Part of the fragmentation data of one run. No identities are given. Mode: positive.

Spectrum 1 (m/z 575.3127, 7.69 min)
> 50 %: 215.1395
15–50 %: 462.2627, 270.1437, 211.1431
≤ 15 %: 537.2995, 409.2437, 337.2500, 308.1941, 254.1478, 253.1171, 229.1522, 226.1551, 216.1420, 183.1522

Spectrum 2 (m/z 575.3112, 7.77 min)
> 50 %: 215.1395
15–50 %: 308.1986, 270.1433
≤ 15 %: 537.3000, 462.2641, 409.2460, 391.2351, 254.1486, 253.1202, 226.1546, 216.1419, 211.1433, 195.1151, 126.0917

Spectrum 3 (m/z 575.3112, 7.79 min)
> 50 %: 215.1395
15–50 %: 270.1457
≤ 15 %: 537.2993, 462.2632, 409.2453, 391.2309, 308.1987, 298.1398, 254.1509, 229.1539, 226.1550, 216.1425, 211.1457, 195.1127

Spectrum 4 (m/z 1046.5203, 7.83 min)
> 50 %: 1046.5179
15–50 %: 560.2630
≤ 15 %: 1032.5696, 583.3300, 499.2943, 498.2845, 480.2701, 463.2647, 462.2609, 440.2546, 344.1867, 245.1129, 229.1565, 212.0965

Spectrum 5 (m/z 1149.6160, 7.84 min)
> 50 %: 852.4820, 638.3492
15–50 %: 1105.6387, 892.5074, 891.5026, 854.4933, 853.4830, 639.3560, 620.3365, 560.2615, 537.3054, 410.2433, 409.2431, 254.1476

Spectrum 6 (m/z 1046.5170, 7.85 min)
> 50 %: 1046.5179
≤ 15 %: 917.4857, 583.3172, 560.2596, 538.2747, 530.2448, 480.2733, 463.2928, 462.2721, 360.1942, 314.1581, 302.1350, 245.1141, 229.1517

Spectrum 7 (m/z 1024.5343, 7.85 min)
> 50 %: 652.3706, 583.3217, 539.2868, 392.2168, 295.1640
15–50 %: 780.4246, 653.3749, 540.2906, 512.2892, 511.2869, 373.1694, 342.1805, 314.1825, 245.1163

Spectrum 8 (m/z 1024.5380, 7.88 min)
> 50 %: 652.3704, 583.3208, 539.2855, 392.2195, 295.1649, 245.1137
15–50 %: 780.4264, 653.3768, 584.3234, 540.2886, 511.2899, 455.2614, 393.2173, 373.1723

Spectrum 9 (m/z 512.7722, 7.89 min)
> 50 %: 462.2665, 337.2518
15–50 %: 319.2413, 227.1434, 208.0659
≤ 15 %: 295.1638, 245.1142, 241.1941, 217.1318, 213.1626, 209.1332, 199.1477, 159.1184, 126.0223

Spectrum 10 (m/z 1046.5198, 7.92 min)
> 50 %: 1046.5183
≤ 15 %: 849.4039, 583.3230, 561.2617, 560.2676, 538.2980, 530.2449, 498.2839, 480.2792, 462.2710, 344.1775, 274.0874, 245.1125, 229.1552

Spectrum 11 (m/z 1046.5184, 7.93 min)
> 50 %: 1046.5208
≤ 15 %: 917.4681, 849.4317, 653.3552, 560.2656, 555.3301, 530.2473, 520.2603, 516.3074, 508.2286, 498.2833, 480.2692, 462.2669, 245.1126

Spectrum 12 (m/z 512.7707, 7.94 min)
> 50 %: 462.2666, 337.2524
15–50 %: 319.2412, 227.1429
≤ 15 %: 480.2733, 342.1812, 295.1651, 245.1157, 227.1830, 213.1671, 209.1312, 208.0643, 199.1497, 126.0232

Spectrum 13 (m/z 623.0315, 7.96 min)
> 50 %: 623.0308, 540.0060
15–50 %: 558.0158, 477.9875, 475.9913, 455.9866, 393.9703
≤ 15 %: 541.0056, 415.9753, 413.9755, 395.9660, 351.9610, 331.9536, 289.9441

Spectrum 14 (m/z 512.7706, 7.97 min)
> 50 %: 462.2665, 337.2505
15–50 %: 319.2415, 227.1433, 208.0630
≤ 15 %: 480.2741, 245.1131, 241.1902, 227.1805, 213.1642, 209.1322, 199.1497, 188.1447, 126.0228

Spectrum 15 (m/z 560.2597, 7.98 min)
> 50 %: 560.2635
≤ 15 %: 558.2580, 360.2033, 344.1747, 326.1567, 281.1901, 245.1248, 244.1257, 229.1582, 177.1099, 170.0583, 138.0592, 130.0728, 120.0858

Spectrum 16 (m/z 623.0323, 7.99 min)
> 50 %: 623.0307, 540.0052
15–50 %: 558.0140, 477.9892, 475.9918, 455.9882, 415.9724
≤ 15 %: 541.0067, 457.9806, 413.9759, 393.9715, 351.9594, 331.9538, 289.9438

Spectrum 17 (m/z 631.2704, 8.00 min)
> 50 %: 229.0952
15–50 %: 258.1086, 230.1019, 184.0753, 183.0921
≤ 15 %: 485.1963, 337.2527, 288.1138, 276.1186, 259.1035, 241.0825, 229.1538, 188.0743, 147.0728

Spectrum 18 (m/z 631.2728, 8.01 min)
> 50 %: 229.0970
15–50 %: 258.1095, 241.0812, 230.0984, 184.0769
≤ 15 %: 356.1612, 328.1584, 283.1450, 255.1492, 231.1128, 229.1540, 188.0729, 183.0956, 147.0773

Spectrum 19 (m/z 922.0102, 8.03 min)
> 50 %: 922.0124
15–50 %: 560.2640
≤ 15 %: 789.9843, 630.3075, 561.2650, 538.2774, 462.2669, 428.2182, 272.1614, 230.1510, 229.1572, 229.1370, 229.1038, 215.1371

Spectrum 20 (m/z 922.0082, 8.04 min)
> 50 %: 922.0089
≤ 15 %: 560.2628, 538.2850, 520.2656, 480.2732, 462.2625, 360.1908, 314.1352, 258.1073, 245.1121, 244.1281, 230.1142, 229.1539, 227.1059

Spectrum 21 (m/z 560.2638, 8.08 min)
> 50 %: 560.2650
≤ 15 %: 316.0754, 301.1018, 299.2490, 263.1422, 247.1186, 245.1256, 229.1535, 227.1003, 217.1340, 214.1414, 183.1431, 171.0603, 170.0589

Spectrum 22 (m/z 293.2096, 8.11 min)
> 50 %: 249.1854
15–50 %: 250.1915, 158.0622, 151.1087, 130.0668
≤ 15 %: 245.0926, 233.1534, 202.1094, 201.1004, 161.0799, 160.0732, 148.0771, 132.0832, 125.0717

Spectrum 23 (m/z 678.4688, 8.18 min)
> 50 %: 270.2433
15–50 %: 311.2522, 271.2407
≤ 15 %: 560.2679, 321.1314, 312.2626, 272.2495, 247.1048, 245.1249, 210.2195, 171.0748

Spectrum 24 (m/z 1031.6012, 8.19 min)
> 50 %: 462.2659
15–50 %: 498.2888, 480.2711, 463.2732, 337.2473
≤ 15 %: 561.2661, 560.2616, 538.2789, 516.3018, 499.2845, 481.2814, 464.2689, 338.2484, 229.1510

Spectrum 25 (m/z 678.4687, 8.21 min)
> 50 %: 270.2423
15–50 %: 311.2552, 271.2451
≤ 15 %: 560.2613, 406.1694, 368.2137, 360.1884, 312.2706, 289.2496, 252.2314, 229.1559, 211.2225, 210.2169, 186.1259

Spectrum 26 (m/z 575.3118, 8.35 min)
> 50 %: 462.2639, 215.1386
15–50 %: 463.2708, 409.2423, 270.1443, 254.1496, 211.1430
≤ 15 %: 480.2647, 326.2022, 316.1831, 223.1521, 216.1447, 183.1546, 126.0238

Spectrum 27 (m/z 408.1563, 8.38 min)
> 50 %: 170.0600
15–50 %: 215.0839
≤ 15 %: 362.1754, 303.1381, 244.1302, 191.0846, 171.0633, 171.0152, 169.0770, 166.0943, 155.0177, 152.0710, 120.0474, 104.0546

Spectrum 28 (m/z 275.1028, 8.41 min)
> 50 %: 185.0715, 184.0748
15–50 %: 273.1024, 202.0872, 186.0746, 167.0649, 156.0777
≤ 15 %: 240.0699, 213.0665, 203.0894, 179.1084, 168.0732, 159.0961, 147.0428

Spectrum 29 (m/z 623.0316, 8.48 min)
> 50 %: 623.0331, 540.0060
15–50 %: 558.0164, 477.9894, 475.9942, 455.9867, 413.9753, 393.9692
≤ 15 %: 541.0073, 457.9864, 415.9720, 351.9604, 331.9539, 289.9412

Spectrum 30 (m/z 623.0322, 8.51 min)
> 50 %: 623.0320, 540.0056
15–50 %: 558.0174, 477.9908, 475.9948, 455.9855, 393.9696
≤ 15 %: 541.0081, 415.9704, 413.9756, 395.9606, 351.9596, 331.9554, 289.9443

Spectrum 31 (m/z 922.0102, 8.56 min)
> 50 %: 922.0150
15–50 %: 560.2617, 538.2836
≤ 15 %: 758.5827, 561.2612, 473.3010, 421.2150, 405.2171, 331.1358, 224.0993, 183.1541, 171.0798, 140.0730, 127.0939

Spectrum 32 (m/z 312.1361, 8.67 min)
> 50 %: 266.1288, 213.0661, 185.0725
15–50 %: 267.1342, 248.1171, 186.0755, 167.0626
≤ 15 %: 274.0956, 269.1373, 249.1163, 229.0652, 214.0729, 195.0557, 113.0765

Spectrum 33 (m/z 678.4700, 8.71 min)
> 50 %: 270.2431
15–50 %: 311.2558, 271.2460, 210.2186
≤ 15 %: 678.4669, 560.2601, 515.2864, 312.2564, 288.2591

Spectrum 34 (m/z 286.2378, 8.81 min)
> 50 %: 171.0150
15–50 %: 155.0164
≤ 15 %: 223.1513, 178.1333, 173.0182, 172.1213, 172.0363, 172.0152, 157.0191, 157.0011, 153.0004, 137.0111, 132.1009, 110.0747

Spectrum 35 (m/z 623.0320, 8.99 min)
> 50 %: 623.0330, 540.0059
15–50 %: 558.0177, 477.9881, 475.9952, 455.9885, 393.9698
≤ 15 %: 541.0083, 457.9835, 415.9731, 413.9761, 351.9598, 331.9517, 289.9411

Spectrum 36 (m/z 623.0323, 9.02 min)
> 50 %: 623.0317, 540.0058
15–50 %: 558.0165, 477.9890, 475.9921, 455.9870, 413.9767, 393.9700
≤ 15 %: 541.0102, 457.9807, 415.9712, 351.9616, 331.9532, 289.9425

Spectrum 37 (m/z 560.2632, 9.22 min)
> 50 %: 560.2632
≤ 15 %: 519.2684, 517.2017, 389.0113, 358.2077, 314.1037, 298.1007, 229.1514, 227.1043, 220.1044, 212.1014, 195.1098, 165.1258, 120.0818

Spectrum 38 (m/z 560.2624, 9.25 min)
> 50 %: 560.2597
≤ 15 %: 361.1378, 288.1407, 282.1454, 263.1409, 229.1555, 229.1166, 199.1136, 188.0704, 185.0957, 184.0827, 183.1464, 130.0519, 120.0822

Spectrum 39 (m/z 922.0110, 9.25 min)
> 50 %: 922.0082
15–50 %: 560.2578
≤ 15 %: 890.4094, 637.2728, 588.5496, 574.2417, 561.2663, 542.2617, 520.2798, 519.2440, 229.1513, 207.1028

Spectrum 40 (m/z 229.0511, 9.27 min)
> 50 %: 183.0925
≤ 15 %: 227.1353, 187.0998, 185.0716, 184.0965, 168.0879, 160.0902, 155.0611, 149.0872, 148.0876, 142.0353, 115.0566, 102.0956

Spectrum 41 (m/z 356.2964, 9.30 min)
> 50 %: 133.0688
15–50 %: 244.1305, 227.1044, 167.1091, 165.0907, 151.0782, 150.0622, 149.1322, 147.0818, 146.0659, 119.0524, 115.0012, 101.0482, 95.0528

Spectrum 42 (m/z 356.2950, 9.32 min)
> 50 %: 149.0627, 147.0820, 119.0508, 95.0897
15–50 %: 354.2114, 313.1196, 244.1275, 204.8971, 151.0831, 137.0671, 133.0705, 126.0563, 117.0744, 101.0408

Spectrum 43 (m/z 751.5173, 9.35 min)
> 50 %: 751.5196
≤ 15 %: 579.2997, 560.2620, 437.1924, 320.1647, 307.1866, 243.1170, 229.1524, 223.0683, 184.0724, 183.1550, 177.0927, 133.0861, 95.0545

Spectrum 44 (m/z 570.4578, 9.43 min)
> 50 %: 133.0873
15–50 %: 371.2257, 177.1132
≤ 15 %: 372.2276, 327.2038, 312.3130, 283.1822, 221.1372, 178.1191, 175.0987, 134.0909

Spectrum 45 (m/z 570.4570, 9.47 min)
> 50 %: 371.2258, 177.1124, 133.0872
15–50 %: 372.2245, 327.2021, 311.3126
≤ 15 %: 373.2316, 284.2820, 283.2821, 283.1848, 239.1519, 221.1219, 195.1237, 134.0910

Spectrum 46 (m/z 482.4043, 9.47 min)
> 50 %: 283.1748, 133.0883
15–50 %: 239.1514, 195.1238, 177.1136
≤ 15 %: 284.1757, 240.1522, 178.1154, 151.0948, 134.0918, 130.0911, 123.0841

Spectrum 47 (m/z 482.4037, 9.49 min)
> 50 %: 283.1739, 133.0873
15–50 %: 239.1489, 195.1224, 177.1140
≤ 15 %: 435.2016, 294.1769, 284.1785, 221.1383, 209.1241, 196.1315, 151.0949, 134.0928, 120.0870

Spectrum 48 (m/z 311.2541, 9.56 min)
> 50 %: 311.2550
≤ 15 %: 309.3193, 309.1053, 268.2990, 231.1228, 229.0802, 220.1343, 220.0910, 199.1493, 160.0262, 149.1007, 146.0649, 130.0625, 109.1041

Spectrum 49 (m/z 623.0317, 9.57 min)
> 50 %: 623.0309, 540.0048
15–50 %: 558.0161, 477.9868, 475.9934, 455.9883, 413.9754, 393.9705
≤ 15 %: 620.4445, 619.4391, 541.0076, 415.9713, 331.9529, 289.9446

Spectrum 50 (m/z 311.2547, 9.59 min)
> 50 %: 311.2530
≤ 15 %: 309.3250, 309.1562, 280.0890, 269.3175, 232.0680, 224.0802, 222.1449, 197.0533, 167.1015, 158.1002, 154.0496, 135.0437, 101.0623

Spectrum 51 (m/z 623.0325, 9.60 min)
> 50 %: 623.0319, 540.0049
15–50 %: 558.0157, 477.9898, 475.9923, 455.9859, 393.9708
≤ 15 %: 541.0078, 415.9733, 413.9759, 353.9597, 351.9598, 331.9524, 329.9554

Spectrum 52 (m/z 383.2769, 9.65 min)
> 50 %: 383.2755, 381.2848
15–50 %: 337.2336, 336.2278, 291.1711, 263.1013
≤ 15 %: 319.1666, 292.1703, 279.1706, 236.1272, 234.1103, 224.0874, 126.0951, 112.0749

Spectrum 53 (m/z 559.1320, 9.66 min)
> 50 %: 559.1359
15–50 %: 517.2841, 389.2271, 358.0655, 357.0662, 301.0363, 287.0011, 278.2221, 247.0895, 245.1260, 225.0597, 148.0044
≤ 15 %: 247.1881, 132.9873

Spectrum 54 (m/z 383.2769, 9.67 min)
> 50 %: 383.2771, 381.2849, 291.1694
15–50 %: 336.2250, 319.1666, 263.1047, 234.1118
≤ 15 %: 322.2246, 292.1820, 279.1756, 263.1364, 236.1171, 225.1550, 206.0819

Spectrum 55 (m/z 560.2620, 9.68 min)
> 50 %: 560.2618
≤ 15 %: 517.2874, 517.2374, 383.2762, 360.1837, 357.1449, 303.0666, 281.0871, 255.1509, 245.1191, 185.1054, 132.0867, 120.0828, 115.0811

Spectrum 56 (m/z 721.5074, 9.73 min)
> 50 %: 721.5086
≤ 15 %: 719.4887, 719.3995, 719.3390, 718.4344, 718.4044, 718.3701, 607.3887, 577.5300, 561.2651, 560.2622, 437.1903, 229.1533, 133.0853

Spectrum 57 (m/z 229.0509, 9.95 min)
> 50 %: 183.0923
≤ 15 %: 227.1484, 202.1115, 199.0863, 184.0949, 164.9847, 155.0625, 148.0879, 142.0658, 140.0715, 133.0625, 124.0801, 116.9723, 107.0657

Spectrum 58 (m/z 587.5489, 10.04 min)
> 50 %: 587.5449
≤ 15 %: 585.2419, 558.0056, 437.1811, 374.0768, 342.1175, 314.0639, 231.1572, 225.0324, 219.0407, 175.0308, 133.0837, 132.9895, 117.0571

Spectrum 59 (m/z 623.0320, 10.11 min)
> 50 %: 623.0322, 540.0055
15–50 %: 558.0142, 477.9881, 475.9929, 455.9858, 393.9706
≤ 15 %: 541.0074, 457.9819, 415.9723, 413.9773, 351.9607, 331.9511, 291.9401

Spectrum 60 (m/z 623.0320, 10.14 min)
> 50 %: 623.0325, 540.0063
15–50 %: 558.0187, 477.9889, 475.9922, 455.9839, 393.9697
≤ 15 %: 541.0073, 457.9834, 415.9720, 413.9713, 395.9660, 331.9568, 289.9433

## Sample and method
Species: Cutibacterium acnes
Instrument: maXis
Sample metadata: material: culture supernatant XAD16 extract; treatment: monoculture; strain: KPA171202; medium: BHI liquid medium; method: C18 reversed phase, ESI positive, maXis Q-TOF; setting: anaerobic culture
Project: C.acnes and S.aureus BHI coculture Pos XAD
